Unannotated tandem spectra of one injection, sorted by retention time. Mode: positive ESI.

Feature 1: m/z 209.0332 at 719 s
BEGIN PEAKS
mz 84.9596 intensity 100
mz 98.9868 intensity 5
mz 100.9582 intensity 4
mz 102.9702 intensity 15
mz 120.9808 intensity 3
mz 144.9900 intensity 9
mz 149.0123 intensity 3
mz 162.9594 intensity 3
mz 162.9969 intensity 25
mz 177.0082 intensity 5
mz 181.0051 intensity 4
END PEAKS

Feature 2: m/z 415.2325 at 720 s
BEGIN PEAKS
mz 55.0543 intensity 14
mz 67.0544 intensity 5
mz 69.0336 intensity 5
mz 83.0854 intensity 20
mz 97.1013 intensity 66
mz 107.0853 intensity 16
mz 125.0960 intensity 86
mz 135.0799 intensity 6
mz 153.0909 intensity 5
mz 171.1016 intensity 10
mz 189.1117 intensity 79
mz 227.1265 intensity 27
mz 232.9309 intensity 5
mz 397.2196 intensity 12
mz 415.2358 intensity 100
END PEAKS

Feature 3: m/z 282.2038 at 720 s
BEGIN PEAKS
mz 84.9595 intensity 6
mz 162.9198 intensity 4
mz 180.9298 intensity 3
mz 198.1009 intensity 3
mz 221.9049 intensity 3
mz 223.0145 intensity 3
mz 235.9143 intensity 3
mz 236.9228 intensity 9
mz 250.1775 intensity 100
mz 250.2350 intensity 4
mz 251.1817 intensity 7
mz 254.9318 intensity 6
mz 282.2079 intensity 87
END PEAKS

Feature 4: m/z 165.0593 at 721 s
BEGIN PEAKS
mz 70.9802 intensity 3
mz 84.9597 intensity 100
mz 91.9394 intensity 3
mz 102.0094 intensity 3
mz 102.9702 intensity 15
mz 104.9482 intensity 13
mz 104.9636 intensity 3
mz 105.9650 intensity 3
mz 106.9638 intensity 14
mz 116.9858 intensity 7
mz 119.0189 intensity 2
mz 120.0201 intensity 15
mz 120.9809 intensity 5
mz 121.0165 intensity 8
mz 122.9587 intensity 2
mz 125.0387 intensity 2
mz 134.9964 intensity 7
mz 138.0306 intensity 3
mz 152.9698 intensity 3
END PEAKS

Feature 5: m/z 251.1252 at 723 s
BEGIN PEAKS
mz 82.1080 intensity 3
mz 84.9601 intensity 9
mz 98.9843 intensity 27
mz 109.1024 intensity 3
mz 158.9283 intensity 5
mz 174.9535 intensity 5
mz 176.9691 intensity 4
mz 186.9992 intensity 5
mz 188.9695 intensity 25
mz 191.0617 intensity 3
mz 192.9635 intensity 8
mz 202.9815 intensity 4
mz 204.9308 intensity 6
mz 204.9698 intensity 5
mz 205.0107 intensity 26
mz 205.1197 intensity 57
mz 206.9385 intensity 5
mz 206.9798 intensity 62
mz 207.9805 intensity 4
mz 218.9801 intensity 18
mz 219.0551 intensity 7
mz 219.1301 intensity 3
mz 220.9947 intensity 8
mz 222.9406 intensity 4
mz 236.9162 intensity 3
mz 236.9353 intensity 4
mz 236.9910 intensity 43
mz 251.1249 intensity 100
END PEAKS

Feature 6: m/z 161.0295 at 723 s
BEGIN PEAKS
mz 88.0216 intensity 2
mz 96.9376 intensity 15
mz 97.0040 intensity 4
mz 102.9479 intensity 2
mz 103.9395 intensity 2
mz 105.0031 intensity 2
mz 113.0188 intensity 16
mz 114.9487 intensity 11
mz 115.0145 intensity 100
mz 119.0161 intensity 6
mz 119.9503 intensity 3
mz 127.0345 intensity 46
mz 128.9641 intensity 2
mz 129.0302 intensity 99
mz 130.9427 intensity 2
mz 132.9585 intensity 17
mz 133.0249 intensity 21
mz 133.0647 intensity 2
mz 137.0270 intensity 3
mz 146.9721 intensity 14
mz 147.0154 intensity 10
mz 147.0407 intensity 13
mz 159.0124 intensity 5
END PEAKS

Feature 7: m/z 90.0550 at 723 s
BEGIN PEAKS
mz 72.0807 intensity 100
mz 90.0545 intensity 26
END PEAKS

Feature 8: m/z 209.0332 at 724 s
BEGIN PEAKS
mz 84.9596 intensity 100
mz 98.9867 intensity 5
mz 100.9581 intensity 4
mz 102.9702 intensity 14
mz 120.9811 intensity 4
mz 144.9901 intensity 9
mz 149.0112 intensity 3
mz 162.9595 intensity 3
mz 162.9968 intensity 26
mz 177.0079 intensity 7
mz 181.0061 intensity 3
END PEAKS

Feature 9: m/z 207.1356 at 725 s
BEGIN PEAKS
mz 56.9650 intensity 9
mz 84.9487 intensity 7
mz 84.9596 intensity 53
mz 98.9594 intensity 90
mz 99.9611 intensity 16
mz 102.9705 intensity 9
mz 119.0011 intensity 5
mz 128.9354 intensity 8
mz 128.9560 intensity 11
mz 134.9962 intensity 6
mz 142.9492 intensity 51
mz 143.9506 intensity 10
mz 145.9613 intensity 8
mz 146.9680 intensity 36
mz 146.9967 intensity 16
mz 147.9675 intensity 10
mz 149.0988 intensity 5
mz 153.1598 intensity 5
mz 160.9603 intensity 100
mz 161.0102 intensity 10
mz 161.9615 intensity 11
mz 164.9779 intensity 24
mz 165.0081 intensity 22
mz 165.0908 intensity 40
mz 165.9777 intensity 7
mz 174.9760 intensity 14
mz 177.9558 intensity 13
mz 178.9571 intensity 56
mz 178.9912 intensity 9
mz 179.1049 intensity 7
mz 179.9561 intensity 16
mz 190.0327 intensity 9
mz 192.9684 intensity 40
mz 193.0033 intensity 17
mz 193.9726 intensity 10
mz 207.1375 intensity 73
END PEAKS

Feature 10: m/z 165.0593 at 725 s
BEGIN PEAKS
mz 70.9802 intensity 3
mz 84.9596 intensity 100
mz 91.9392 intensity 3
mz 102.0094 intensity 3
mz 102.9702 intensity 14
mz 104.9482 intensity 14
mz 104.9636 intensity 3
mz 105.9648 intensity 3
mz 106.9637 intensity 14
mz 116.9857 intensity 8
mz 119.0190 intensity 2
mz 120.0200 intensity 16
mz 120.9807 intensity 5
mz 121.0164 intensity 8
mz 122.9574 intensity 2
mz 125.0390 intensity 2
mz 134.9963 intensity 7
mz 138.0303 intensity 3
mz 138.9535 intensity 2
mz 152.9699 intensity 3
END PEAKS

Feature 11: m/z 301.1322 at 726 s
BEGIN PEAKS
mz 84.9595 intensity 21
mz 170.1363 intensity 5
mz 210.8983 intensity 6
mz 213.0792 intensity 15
mz 239.0939 intensity 13
mz 251.0940 intensity 22
mz 269.1056 intensity 62
mz 286.9286 intensity 12
mz 287.1165 intensity 100
END PEAKS

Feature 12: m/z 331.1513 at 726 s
BEGIN PEAKS
mz 84.9595 intensity 12
mz 98.9839 intensity 54
mz 104.1114 intensity 4
mz 117.1393 intensity 4
mz 150.9686 intensity 5
mz 174.9914 intensity 5
mz 176.9908 intensity 5
mz 219.1338 intensity 18
mz 220.0967 intensity 6
mz 270.9165 intensity 7
mz 271.1227 intensity 11
mz 303.1087 intensity 7
mz 317.1053 intensity 6
mz 331.1497 intensity 100
END PEAKS

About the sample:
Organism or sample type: Mus musculus
Instrument: Q Exactive HF
Study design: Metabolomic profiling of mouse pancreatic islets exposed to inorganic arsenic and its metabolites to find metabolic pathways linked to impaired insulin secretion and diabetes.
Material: pancreatic islets
Project: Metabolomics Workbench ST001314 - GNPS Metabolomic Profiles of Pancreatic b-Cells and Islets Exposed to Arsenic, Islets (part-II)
